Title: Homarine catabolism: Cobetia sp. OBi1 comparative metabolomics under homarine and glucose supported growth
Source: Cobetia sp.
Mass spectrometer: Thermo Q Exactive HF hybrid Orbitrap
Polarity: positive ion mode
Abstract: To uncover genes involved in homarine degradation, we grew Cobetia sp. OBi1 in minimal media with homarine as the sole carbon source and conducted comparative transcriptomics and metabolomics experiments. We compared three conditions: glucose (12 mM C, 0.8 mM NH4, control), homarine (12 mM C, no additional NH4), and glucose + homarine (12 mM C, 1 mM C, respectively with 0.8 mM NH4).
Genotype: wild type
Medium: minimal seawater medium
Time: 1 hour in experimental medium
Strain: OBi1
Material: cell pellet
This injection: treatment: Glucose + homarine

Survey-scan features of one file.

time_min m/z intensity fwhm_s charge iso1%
5.91 138.091 1.7e5 9 - -
5.91 298.088 1.6e5 15 - -
5.94 138.011 1.7e5 15 - -
5.98 138.205 1.2e5 7 - -
6.00 308.161 1.3e5 25 - -
6.01 138.175 2.2e5 6 - -
6.04 274.274 1.1e5 164 - -
6.07 268.014 1.4e5 198 - -
6.10 95.024 1.1e5 218 - -
6.17 157.134 1.3e5 99 - -
6.18 235.913 1.7e5 90 - -
6.20 355.934 1.2e5 72 - -
6.23 161.092 2.3e5 32 - -
6.23 136.062 1.3e5 62 - -
6.24 115.123 2.3e5 19 - -
6.24 353.936 2.3e5 92 - -
6.24 341.104 2.1e5 69 - -
6.24 292.014 1.0e5 199 - -
6.36 239.139 1.4e5 177 - -
6.37 75.100 1.2e5 214 - -
6.42 159.028 3.5e5 27 - -
6.42 96.081 2.2e5 48 - -
6.42 233.915 1.9e5 91 - -
6.47 182.104 4.2e5 26 - -
6.48 137.046 4.7e6 26 - -
6.48 131.118 1.7e5 143 - -
6.66 296.046 8.0e5 151 - -
6.66 146.980 7.2e5 140 - -
6.71 228.098 3.4e5 21 - -
6.71 455.189 1.1e5 15 - -
6.77 112.051 2.1e6 38 1 4
6.88 96.081 2.0e5 13 - -
6.89 153.077 1.0e6 11 - -
6.93 344.139 1.2e5 12 1 14
6.98 133.032 1.7e5 29 1 7
6.99 153.077 1.1e6 10 1 5
6.99 150.058 7.5e5 27 1 7
6.99 111.092 3.4e5 93 - -
6.99 136.051 2.2e5 27 1 6
6.99 118.052 1.6e5 7 - -
7.08 116.052 2.3e5 17 - -
7.09 117.049 9.2e6 18 1 2
7.09 233.090 6.6e5 14 1 5
7.09 228.092 2.1e5 14 1 8
7.11 139.030 2.4e5 19 - -
7.13 86.097 2.3e5 28 1 7
7.13 87.094 1.7e5 18 - -
7.14 113.108 1.2e6 197 1 7
7.14 89.108 1.8e5 80 - -
7.14 114.092 1.7e5 196 - -
7.16 144.982 1.6e6 139 - -
7.16 132.102 8.3e5 51 1 7
7.16 234.077 2.7e5 54 1 8
7.16 115.123 2.5e5 177 - -
7.16 259.104 1.7e5 16 - -
7.17 88.076 1.3e6 156 - -
7.17 133.099 5.7e5 20 1 7
7.17 309.041 1.9e5 148 - -
7.21 87.092 2.1e5 136 1 6
7.21 96.081 1.9e5 35 - -
7.27 62.061 4.5e5 40 - -
7.27 64.016 2.3e5 35 - -
7.28 86.061 1.1e5 169 - -
7.30 115.948 1.0e5 20 - -
7.33 181.011 5.0e7 20 1 3
7.33 180.008 8.2e5 19 - -
7.33 119.992 1.4e5 19 - -
7.36 113.071 3.8e5 89 - -
7.41 60.064 1.7e5 33 - -
7.43 190.107 2.6e5 111 - -
7.46 182.153 2.2e5 16 - -
7.47 124.100 3.5e7 16 1 0
7.47 123.103 3.0e5 16 - -
7.51 123.097 8.8e5 17 - -
7.51 118.065 2.9e5 7 - -
7.52 258.181 2.7e5 45 1 14
7.52 205.097 2.6e5 22 1 16
7.52 188.071 2.1e5 20 - -
7.52 130.159 1.9e5 203 1 12
7.64 152.057 4.6e5 19 1 6
7.64 268.104 1.6e5 21 1 11
7.65 118.065 3.8e5 8 - -
7.67 112.062 1.4e5 15 - -
7.70 118.065 3.9e5 18 - -
7.70 269.088 2.0e5 22 1 13
7.72 137.046 7.9e5 20 1 5
7.78 139.143 2.3e5 21 1 7
8.07 118.065 3.1e5 10 - -
8.12 111.056 1.4e5 27 - -
8.14 104.071 1.7e6 145 - -
8.14 171.113 8.2e5 178 - -
8.14 159.077 5.9e5 14 1 7
8.14 141.066 4.2e5 15 - -
8.14 139.123 2.7e5 195 - -
8.14 126.137 2.2e5 6 - -
8.16 96.081 1.8e5 101 - -
8.17 266.075 4.5e5 19 - -
8.19 244.093 3.7e6 17 1 10
8.22 112.051 6.3e6 18 1 4
8.22 487.179 8.0e5 13 1 21
8.25 157.097 8.2e5 16 1 7
8.25 126.137 4.1e5 7 - -
8.34 72.081 9.3e5 31 - -
8.34 112.062 1.0e5 17 - -
8.37 118.086 6.3e6 49 1 6
8.37 398.140 2.5e5 12 1 14
8.42 126.137 6.0e5 16 - -
8.42 367.094 3.3e5 124 - -
8.42 156.052 1.1e5 16 - -
8.43 155.054 9.8e6 18 1 4
8.43 152.057 3.1e6 18 1 5
8.43 122.081 1.2e6 16 1 4
8.43 177.036 5.5e5 16 - -
8.43 174.039 1.8e5 14 1 6
8.43 80.132 1.4e5 17 1 7
8.43 127.073 1.1e5 144 - -
8.43 156.038 1.1e5 17 - -
8.49 200.112 3.4e5 16 - -
8.49 138.028 9.8e4 17 - -
8.50 149.023 1.3e5 187 - -
8.55 166.072 9.4e5 14 1 6
8.55 250.988 8.9e5 192 - -
8.55 111.092 2.8e5 55 - -
8.55 276.196 1.5e5 102 - -
8.55 194.085 1.5e5 152 1 10
8.55 144.077 1.4e5 102 1 5
8.55 265.004 1.3e5 175 - -
8.66 212.095 2.9e6 91 1 7
8.67 130.086 2.7e6 15 1 6
8.69 84.081 3.2e5 15 1 8
8.84 81.045 1.4e5 22 - -
8.88 127.050 1.9e6 15 1 5
8.88 122.071 1.2e5 15 - -
9.04 70.066 5.5e5 18 1 4
9.04 112.062 9.9e4 12 - -
9.06 116.071 4.6e6 15 1 5
9.06 122.108 5.7e5 14 - -
9.06 121.102 1.5e5 15 - -
9.06 167.154 1.1e5 89 1 11
9.08 123.115 2.5e6 14 1 5
9.08 106.087 1.6e5 184 - -
9.09 77.110 1.5e5 14 1 6
9.14 284.099 2.3e6 15 1 11
9.14 152.057 2.2e6 15 1 5
9.14 643.324 3.9e5 19 1 32
9.14 289.084 2.1e5 16 - -
9.14 157.042 1.9e5 15 - -
9.14 136.076 1.5e5 15 1 9
9.14 322.166 1.3e5 15 2 32
9.16 182.081 4.8e5 17 1 11
9.24 206.102 1.4e5 12 - -
9.25 130.159 1.3e5 12 - -
9.30 61.040 1.1e5 88 - -
9.31 144.066 1.5e6 15 - -
9.31 130.050 2.3e5 14 - -
9.33 84.045 2.6e5 14 - -
9.33 115.087 1.6e5 14 - -
9.34 60.064 3.8e5 43 - -
9.34 557.053 1.1e5 8 - -
9.36 161.092 8.3e6 18 1 7
9.36 501.055 1.2e5 9 - -
9.36 549.065 1.2e5 11 - -
9.37 605.064 1.6e5 4 - -
9.39 71.061 1.1e5 236 - -
9.40 142.922 3.1e5 17 - -
9.42 145.088 1.1e6 17 - -
9.42 142.637 7.1e5 7 - -
9.42 143.527 7.0e5 7 - -
9.42 142.955 4.0e5 14 - -
9.42 283.050 2.1e5 31 - -
9.42 143.240 2.0e5 12 - -
9.42 711.033 1.1e5 7 - -
9.43 143.209 3.0e5 7 - -
9.45 101.071 4.9e5 17 - -
9.45 145.082 3.8e5 16 - -
9.45 312.548 1.2e5 7 - -
9.46 98.084 4.2e5 19 - -
9.46 143.208 4.1e5 17 - -
9.46 165.064 1.9e5 6 - -
9.46 143.035 1.7e5 16 - -
9.46 395.048 1.2e5 19 - -
9.48 285.156 3.9e5 6 - -
9.48 181.038 2.2e5 39 - -
9.48 501.055 1.8e5 9 - -
9.48 227.061 1.7e5 13 - -
9.49 143.081 8.3e8 17 1 7
9.49 97.076 1.3e7 17 1 6
9.49 144.079 5.9e6 16 - -
9.49 201.135 7.8e5 13 - -
9.49 68.050 6.4e5 16 - -
9.49 143.524 2.2e5 4 - -
9.49 142.641 1.9e5 11 - -
9.49 98.073 1.3e5 15 - -
9.51 287.044 1.7e5 41 - -
9.51 499.058 1.6e5 29 - -
9.52 60.045 5.4e5 29 - -
9.52 88.064 2.0e5 15 - -
9.52 393.050 1.8e5 29 - -
9.52 71.038 1.8e5 15 - -
9.54 142.991 3.7e5 17 - -
9.54 553.558 1.1e5 13 - -
9.55 338.050 7.5e5 45 - -
9.55 552.060 7.5e5 29 - -
9.55 550.064 4.1e5 24 - -
9.55 446.054 3.0e5 29 - -
9.55 143.170 2.8e5 19 - -
9.55 285.047 2.7e5 37 - -
9.55 444.057 2.2e5 34 - -
9.55 142.642 1.6e5 7 - -
9.57 715.064 6.7e6 31 - -
9.57 717.061 3.5e6 36 1 9
9.57 709.073 3.2e6 34 1 16
9.57 714.065 1.1e6 29 - -
9.57 551.062 7.3e5 23 - -
9.57 340.047 6.8e5 43 - -
9.57 721.055 4.6e5 38 - -
9.57 336.053 4.1e5 41 - -
9.57 342.045 2.9e5 42 - -
9.57 556.055 2.9e5 24 - -
9.57 221.059 2.4e5 21 - -
9.57 448.051 1.9e5 31 - -
9.57 497.061 1.5e5 27 - -
9.57 311.548 1.3e5 6 - -
9.57 554.557 1.1e5 8 - -
9.58 445.056 1.2e5 13 - -
9.58 551.560 1.0e5 9 - -
9.58 817.076 1.0e5 9 - -
9.60 723.053 1.4e5 23 - -
9.62 60.058 1.6e5 32 - -
9.63 713.067 7.9e6 34 - -
9.63 711.070 6.6e6 33 1 15
9.63 719.058 1.5e6 31 1 9
9.63 553.059 8.9e5 28 - -
9.63 707.076 8.5e5 31 - -
9.63 554.057 8.2e5 23 - -
9.63 716.062 6.8e5 29 - -
9.63 179.040 6.3e5 39 - -
9.63 177.043 5.9e5 40 - -
9.63 555.056 5.2e5 22 - -
9.63 391.054 1.9e5 29 - -
9.63 607.060 1.6e5 28 - -
9.63 608.059 1.1e5 9 - -
9.63 447.052 1.0e5 11 - -
9.65 606.062 1.3e5 14 - -
9.65 713.566 1.2e5 12 - -
9.65 821.070 1.0e5 9 - -
9.65 819.073 1.0e5 8 - -
9.66 339.049 1.4e5 21 - -
9.66 872.076 1.1e5 7 1 67
9.81 160.133 1.7e5 13 1 9
9.81 213.099 1.5e5 18 - -
9.82 146.117 1.5e5 13 1 9
9.84 247.058 1.3e6 11 1 6
9.84 118.065 3.2e5 16 - -
9.84 98.985 2.1e5 10 - -
9.84 140.011 1.3e5 9 - -
9.84 185.092 1.2e5 21 1 10
9.86 203.103 3.5e5 20 1 9
9.86 265.004 1.2e5 60 - -
9.89 162.076 3.2e6 9 1 6
9.89 98.060 3.8e5 10 1 5
9.89 296.046 3.6e5 54 1 5
9.89 144.066 3.0e5 11 1 7
9.89 269.040 2.7e5 10 1 6
9.89 116.071 1.5e5 11 - -
9.89 291.022 1.2e5 10 1 9
9.91 171.113 4.2e5 121 - -
9.91 344.091 1.7e5 10 1 15
9.91 173.092 1.4e5 14 1 8
9.91 80.948 1.3e5 9 - -
9.99 353.936 1.4e5 70 - -
10.03 120.066 2.2e6 16 1 4
10.03 74.061 2.5e5 18 1 4
10.03 164.029 2.0e5 13 1 3
10.05 102.055 2.9e5 16 1 4
10.05 89.108 1.0e5 72 - -
10.17 142.098 2.1e6 33 1 6
10.17 130.047 7.5e5 15 1 2
10.17 124.087 3.9e5 34 1 6
10.17 125.071 1.7e5 38 - -
10.17 152.029 1.4e5 15 - -
10.17 174.011 1.2e5 16 - -
10.24 102.128 1.0e5 82 - -
10.27 146.081 5.3e5 13 1 6
10.33 812.140 1.4e5 24 1 26
10.36 279.101 3.0e5 12 1 10
10.36 132.102 1.9e5 17 - -
10.50 346.197 4.1e6 11 1 16
10.50 203.053 4.2e5 10 1 6
10.50 234.077 2.5e5 43 1 8
10.52 104.071 2.1e6 58 1 5
10.52 174.087 2.1e5 16 - -
10.52 105.043 1.9e5 18 1 6
10.52 383.116 1.3e5 9 1 14
10.57 156.077 8.3e5 15 - -
10.57 111.069 5.6e5 11 1 5
10.57 110.072 2.6e5 16 1 7
10.57 219.048 1.8e5 6 1 6
10.58 157.074 2.0e6 15 1 7
10.62 291.069 7.3e6 12 1 11
10.62 88.076 1.0e6 237 - -
10.62 307.043 7.0e5 12 1 10
10.62 88.040 1.8e5 4 - -
10.64 559.149 1.1e6 10 1 21
10.68 131.082 3.8e6 10 1 5
10.68 358.134 1.4e6 10 1 14
10.68 91.059 3.1e5 10 1 13
10.68 88.040 2.5e5 7 - -
10.68 144.066 1.7e5 12 - -
10.68 369.046 1.1e5 20 - -
10.68 60.058 1.1e5 8 - -
10.70 90.055 9.3e6 11 1 0
10.70 161.092 3.7e5 15 1 6
10.70 134.081 1.9e5 10 - -
10.70 276.196 1.4e5 76 - -
10.71 93.074 3.4e6 11 1 3
10.71 314.145 1.1e6 13 1 15
10.71 361.153 4.9e5 9 1 12
10.71 106.087 1.5e5 74 - -
10.71 364.091 1.5e5 11 - -
10.71 204.087 1.2e5 9 - -
10.73 286.113 2.1e7 11 1 10
10.73 85.029 6.8e5 11 1 6
10.73 97.029 5.2e5 11 1 6
10.73 145.050 3.7e5 11 1 9
10.73 269.087 3.7e5 9 1 13
10.73 127.039 2.7e5 11 1 7
10.73 109.029 1.6e5 10 - -
10.73 194.085 1.5e5 14 - -
10.73 190.107 1.4e5 26 - -
10.73 180.087 1.3e5 9 - -
10.73 163.060 1.2e5 11 - -
10.74 290.135 1.7e5 15 1 20
10.76 554.193 1.8e5 11 - -
10.76 119.090 1.3e5 112 - -
10.77 60.058 1.1e5 5 - -
10.79 147.076 7.0e7 12 1 6
10.79 130.050 4.5e7 12 1 6
10.79 171.076 3.9e6 12 1 7
10.79 101.071 9.4e5 13 - -
10.79 74.061 2.8e5 16 - -
10.80 84.045 8.5e6 12 1 5
10.80 102.055 3.7e5 14 - -
10.82 131.047 1.6e5 11 - -
10.84 120.066 3.0e6 11 1 5
10.84 148.074 5.1e5 11 - -
10.88 173.092 1.8e5 11 - -
10.88 225.054 1.3e5 11 - -
10.88 581.130 1.0e5 10 - -
10.93 158.888 1.0e5 6 - -
10.94 169.058 6.5e5 8 - -
10.94 111.069 2.9e5 18 - -
10.97 83.061 8.3e6 74 1 5
10.97 141.066 2.3e5 15 - -
10.99 138.055 5.1e7 3 - -
10.99 143.082 2.2e7 3 - -
10.99 94.066 1.5e6 5 - -
10.99 60.064 6.8e5 57 - -
10.99 97.076 6.5e5 13 - -
10.99 60.045 6.3e5 57 - -
10.99 96.045 3.9e5 13 - -
10.99 158.927 2.1e5 12 - -
10.99 60.058 2.1e5 19 - -
10.99 61.040 1.6e5 62 - -
10.99 136.062 1.1e5 10 - -
10.99 72.045 1.1e5 14 - -
10.99 98.072 1.1e5 6 - -
10.99 99.056 1.0e5 23 - -
10.99 467.111 9.9e4 11 - -
11.00 113.071 4.4e6 16 1 5
11.00 217.130 1.6e6 13 1 10
11.00 95.061 6.5e5 19 1 9
11.00 237.054 2.3e5 11 - -
11.00 197.032 1.8e5 8 - -
11.00 117.066 1.6e5 14 - -
11.02 159.076 4.3e8 15 1 7
11.02 160.074 3.1e6 14 1 7
11.02 181.058 1.5e6 12 1 7
11.02 353.056 6.0e5 17 1 14
11.02 348.070 5.8e5 15 1 12
11.02 317.146 5.1e5 8 1 18
11.02 158.556 4.0e5 11 3 39
11.02 159.599 3.9e5 6 - -
11.02 287.135 1.4e5 9 - -
11.02 159.595 1.1e5 16 - -
11.04 234.077 1.0e5 27 - -
11.07 129.066 2.4e6 16 1 5
11.07 100.040 1.1e5 15 - -
11.13 355.074 1.3e5 19 - -
11.16 664.117 1.1e6 14 1 23
11.17 106.050 6.9e5 10 - -
11.17 686.099 1.2e5 14 - -
11.19 138.055 7.5e6 4 1 8
11.19 143.082 2.7e6 4 1 6
11.19 64.016 5.2e5 21 - -
11.19 196.108 2.9e5 3 - -
11.19 105.043 1.7e5 22 - -
11.19 112.062 1.1e5 15 - -
11.22 62.061 6.7e5 88 - -
11.24 212.053 6.6e5 8 1 8
